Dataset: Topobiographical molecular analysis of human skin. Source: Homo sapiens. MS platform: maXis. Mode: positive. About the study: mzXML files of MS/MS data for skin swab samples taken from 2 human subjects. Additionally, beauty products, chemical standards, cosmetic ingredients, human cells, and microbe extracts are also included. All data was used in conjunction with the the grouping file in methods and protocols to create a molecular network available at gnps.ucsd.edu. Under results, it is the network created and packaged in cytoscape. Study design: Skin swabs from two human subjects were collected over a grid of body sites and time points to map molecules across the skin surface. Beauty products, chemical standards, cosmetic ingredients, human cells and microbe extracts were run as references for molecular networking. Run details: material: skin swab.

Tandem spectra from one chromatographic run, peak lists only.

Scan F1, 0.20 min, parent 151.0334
   ProductMz       height
     110.008          100
     128.018           80
     129.020           38
     112.006           21
     146.027           21
     111.010           18
     130.016           18
     114.990            7
     149.059            7
     105.035            6
      94.039            4
     147.031            4
      97.990            4
     151.037            4
     110.046            4
      84.879            4
     106.035            4
     130.060            4
     148.027            4
     133.994            3
     133.009            3
     149.115            3

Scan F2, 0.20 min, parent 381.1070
   ProductMz       height
     381.108          100
     229.003            7
     379.154            7
     214.909            6
     316.020            5
     319.042            5
     251.039            5
     198.970            5
     262.086            5
     267.013            5
     274.943            4
     313.991            4
     122.074            4
     269.008            4
     169.028            4
     189.021            4
     201.065            4
     240.019            4
     254.000            4
     308.101            4
     325.990            4
     340.023            4

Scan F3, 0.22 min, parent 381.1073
   ProductMz       height
     381.108          100
     203.052           34
     277.035           13
     158.028           11
     204.055           11
     274.127           11
     379.184            9
     235.055            8
     276.086            8
     294.090            8
     267.170            7
     292.131            7
     113.988            7
     135.055            7
     219.049            7
     305.090            6
     304.122            6
     143.020            6
     186.058            6
     214.027            6
     273.918            6
     293.051            6

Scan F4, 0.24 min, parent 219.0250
   ProductMz       height
     219.025          100
     200.027            7
     157.100            5
     201.028            5
     110.075            5
     158.031            5
      96.923            5
     143.046            5
     170.998            5
     217.009            5
      98.972            4
     116.070            4
     201.056            4
     120.064            4
     177.011            4
     192.030            4
     191.033            4
     100.966            4
     116.018            4
     129.004            4
     163.054            4
     176.034            4

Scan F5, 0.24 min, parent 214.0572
   ProductMz       height
     214.058          100
     178.057            7
     125.986            7
     167.093            7
     196.047            5
     164.053            4
     174.003            4
     183.053            4
     143.017            4
     143.995            4
     180.101            4
      95.060            4
     131.026            4
     147.025            4
     196.101            4
     212.056            4
     156.025            4
     156.060            4
     103.056            3
     191.063            3
     198.101            3
     122.068            3

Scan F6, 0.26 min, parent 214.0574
   ProductMz       height
     214.057          100
     194.045            5
     122.068            4
      95.063            4
     193.052            4
     111.074            4
     125.984            4
     125.073            4
     168.078            4
     195.081            4
     173.033            3
     205.019            3
     151.061            3
     159.060            3
     161.021            3
     110.069            3
     147.025            3
     152.029            3
     193.003            3
     212.100            2

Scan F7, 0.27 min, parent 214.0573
   ProductMz       height
     214.057          100
     110.072           13
     115.084            8
     156.073            7
     195.080            7
     204.090            7
     152.030            6
     170.045            6
     121.040            5
     150.064            5
     198.109            5
     174.987            5
     178.063            5
     191.044            5
     139.048            5
     168.071            4
     194.090            4
     199.104            4
     212.097            4
     212.066            3

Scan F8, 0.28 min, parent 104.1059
   ProductMz       height
     104.106          100
     102.052            4
      88.040            2

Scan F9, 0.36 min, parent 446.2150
   ProductMz       height
     132.101          100
     149.059           16
     163.076           10
     267.108            9
     133.104            9
     106.051            6
     315.117            6
     189.993            5
     116.089            5
     179.097            4
     134.043            4
     259.008            4
     431.191            4
     223.926            4
     229.000            4
     105.032            4
     319.036            4
     382.167            4
     122.059            3
     183.088            3
     199.071            3
     234.086            3

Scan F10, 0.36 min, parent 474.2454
   ProductMz       height
     132.101          100
     163.074           26
     133.104           20
     343.152           10
     105.033            8
     164.080            6
     130.050            3
     166.081            3
     346.128            2
     368.819            2

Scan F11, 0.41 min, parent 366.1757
   ProductMz       height
     366.176          100
     132.102           78
     130.049           49
     156.076           33
     364.156           29
     153.040           24
     199.074           24
     234.090           23
     262.060           23
     234.125           22
     362.194           22
     241.134           20
     340.086           20
     359.852           20
     129.020           19
     143.118           19
     184.121           19
     237.144           19
     342.146           19
     119.049           18
     236.067           18
     237.077           18

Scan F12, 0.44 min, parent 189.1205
   ProductMz       height
     189.122          100
     132.101           23
     187.146           12
     153.090           11
     170.118            9
     141.959            9
     154.999            8
     169.082            7
     159.033            7
     158.106            7
     175.094            7
     179.033            7
      78.916            7
     109.030            7
     141.057            7
     153.136            7
     144.955            6
     167.064            6
     173.002            6
     139.079            6
     145.043            6
     106.997            6

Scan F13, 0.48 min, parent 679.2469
   ProductMz       height
     365.132          100
     337.104           40
     339.109           14
     366.138           10
     210.095            7
     338.104            7
     105.034            6
     213.071            6
     285.080            5
     675.748            5
     183.107            5
     251.049            5
     263.091            5
     340.178            5
     345.061            5
     609.210            5
     367.191            5
     132.098            5
     186.084            5
     234.007            5
     334.161            5
     453.180            5

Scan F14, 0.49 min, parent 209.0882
   ProductMz       height
     192.064          100
     149.057           50
     209.089           49
     105.033           23
      94.065           15
     192.096           15
     120.046           15
     193.070           14
     136.076           12
     207.097           12
     150.058           12
     189.086           12
     175.041           11
     191.067           11
     123.047           10
     141.153           10
     173.053           10
     118.062           10
     181.077           10
      97.061            9
      99.046            9
     182.052            9

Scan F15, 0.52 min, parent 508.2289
   ProductMz       height
     166.085          100
     120.081           61
     163.073           16
     103.053           10
     131.046            8
     167.088            8
     149.060            7
     105.033            6
     121.083            6
     337.102            5
      93.068            5
     325.087            4
     506.147            4
     505.181            3
     211.984            3
     244.070            3
     174.088            3
     209.094            3
     221.088            3
     288.980            3
     426.218            3
     506.711            3

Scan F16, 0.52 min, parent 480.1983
   ProductMz       height
     166.085          100
     120.080           69
     167.091           18
     121.084           12
     168.088            7
     149.060            7
     103.052            6
     396.109            5
     121.043            4
     380.048            4
     107.049            4
     201.045            4
     269.110            4
     295.014            4
     104.056            4
     337.831            4
     119.886            4
     295.232            4
     301.139            4
     433.188            4
     159.113            3
     122.042            3

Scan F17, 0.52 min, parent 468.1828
   ProductMz       height
     166.084          100
     120.080           56
     149.060           11
     121.085           10
     103.052           10
     167.088            9
     261.108            8
     211.007            6
     337.102            6
     225.118            6
     376.105            5
     465.751            5
     141.068            5
     152.078            5
     179.075            5
     247.139            5
     223.100            5
     233.077            5
     248.137            5
     107.044            5
     209.925            5
     309.107            5

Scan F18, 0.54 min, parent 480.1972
   ProductMz       height
     166.085          100
     120.080           99
     121.084           13
     103.054           12
     167.088            7
     149.059            4
     150.059            4
     289.105            4
     152.038            3
     159.000            3
     246.077            3
     334.012            3
     140.075            3
     166.012            3
     105.034            3
     324.052            3
     107.046            3
     147.026            3
     110.069            3
     115.048            3
     122.090            3
     131.049            3

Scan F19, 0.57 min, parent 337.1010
   ProductMz       height
     337.103          100
     120.079           15
     166.085           11
     335.183            6
     149.057            5
     123.043            4
     271.017            4
     309.061            4
     282.962            4
     155.039            3
     195.044            3
     184.042            3
     234.009            3
     304.101            3
     310.118            3
     121.088            3
     154.997            3
     229.051            3
     321.170            3
     335.230            3
     248.021            3
     326.091            3

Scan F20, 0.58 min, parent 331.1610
   ProductMz       height
     149.059          100
     166.086           58
     120.079           55
     105.032           24
     167.088           15
     315.125           13
     150.063            9
     121.081            8
     106.038            5
      98.029            5
     127.076            5
     185.126            5
     103.052            4
     202.081            4
     202.967            4
     225.070            4
     294.112            4
     315.226            4
     143.987            4
     205.118            4
     229.175            4
     286.282            4

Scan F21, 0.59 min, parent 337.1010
   ProductMz       height
     337.103          100
     166.085           12
     120.080            9
     189.120            3
     295.044            3
     115.106            3
     196.939            3
     285.096            3
     173.118            3
     215.089            3
     219.995            3
     249.023            3
     255.055            3
     295.133            3
     320.877            3
     136.073            3
     184.063            3
     244.119            3
     263.138            3
     141.018            2
     191.015            2

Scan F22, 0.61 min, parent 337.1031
   ProductMz       height
     337.102          100
     166.087           13
     120.079           10
     318.074            4
     265.034            4
     121.086            4
     209.088            4
     173.048            3
     169.967            3
     277.070            3
     156.918            3
     159.075            3
     335.154            3
     157.100            3
     204.033            3
     235.145            3
     296.960            3
     254.126            3
     267.013            3
     293.070            3
     304.094            3
     317.156            3

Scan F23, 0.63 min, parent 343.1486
   ProductMz       height
     163.074          100
     105.033           22
     164.077           11
     341.189            8
     166.086            7
     167.091            5
     275.167            5
     311.036            5
     104.056            4
     249.221            4
     155.111            4
     320.027            4
     165.086            3
     168.150            3
     220.982            3
     229.069            3
     259.008            3
     291.198            3
     120.084            3
     121.084            3
     137.993            3
     150.076            3

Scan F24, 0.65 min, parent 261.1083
   ProductMz       height
     261.110          100
     243.134           18
     242.149            7
     235.097            7
     145.098            6
     102.054            6
     159.075            6
     203.043            6
     216.120            5
     239.999            5
     120.080            5
     192.997            5
     201.054            5
     224.075            5
     198.141            5
     225.076            5
     235.988            5
     241.079            5
     244.154            5
     217.083            5
     219.993            5
     228.159            5

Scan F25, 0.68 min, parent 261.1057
   ProductMz       height
     261.108          100
     243.130           18
     259.094           10
     244.133            7
     143.117            7
     166.083            6
     143.051            5
     225.145            5
     151.975            4
     242.146            4
     245.005            4
     240.126            4
      99.046            4
     149.094            4
     163.145            4
     171.111            4
     219.112            4
     221.103            4
     232.043            4
     186.081            4
     132.002            4
     133.071            4

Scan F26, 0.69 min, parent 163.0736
   ProductMz       height
     120.080          100
     163.074           79
     105.032           44
     103.052           25
     149.060           11
     129.044           10
     114.012            8
     146.999            8
     127.074            7
     141.044            7
     107.046            7
     139.979            7
     161.128            7
     126.979            7
     105.071            5
     118.064            5
     131.049            5

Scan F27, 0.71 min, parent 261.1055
   ProductMz       height
     261.108          100
     243.131           21
     259.095            8
     242.149            7
     199.023            7
     143.968            6
     219.062            6
     199.096            6
     142.998            6
     191.129            6
     163.074            5
     196.078            5
     244.116            5
     113.061            5
     119.084            5
     146.067            5
     197.124            5
     202.106            5
     217.056            5
     171.110            5
     184.101            5
     227.019            5

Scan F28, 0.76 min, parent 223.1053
   ProductMz       height
     120.080          100
     223.107           62
     221.090           18
     160.964           14
     207.060           13
     121.084           11
     132.045           10
     198.105           10
     130.064           10
     178.098           10
     179.022           10
     164.102            9
     177.051            9
     218.074            9
     187.095            9
     149.006            8
     176.084            8
     176.121            8
     179.059            8
     183.060            8
     203.077            8
     205.119            8

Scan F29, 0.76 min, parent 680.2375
   ProductMz       height
     365.134          100
     337.105           35
     366.134           18
     338.108            6
     339.116            5
     385.966            4
     335.216            4
     483.994            4
     390.196            4
     543.029            4
     120.051            4
     253.056            4
     306.160            4
     324.059            4
     475.685            4
     498.669            4
     660.306            4
     365.177            3
     397.063            3
     647.019            3
     367.136            3

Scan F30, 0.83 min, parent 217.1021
   ProductMz       height
     217.102          100
     105.031           17
     173.079           13
     191.116            7
     152.969            6
     158.151            6
     176.129            6
     199.059            6
     181.084            6
     193.949            6
     141.093            6
     176.988            6
     179.101            5
      97.988            5
     130.974            5
     157.083            5
     182.075            5
     183.061            5
     183.107            5
     189.046            5
     215.119            5
     125.093            5
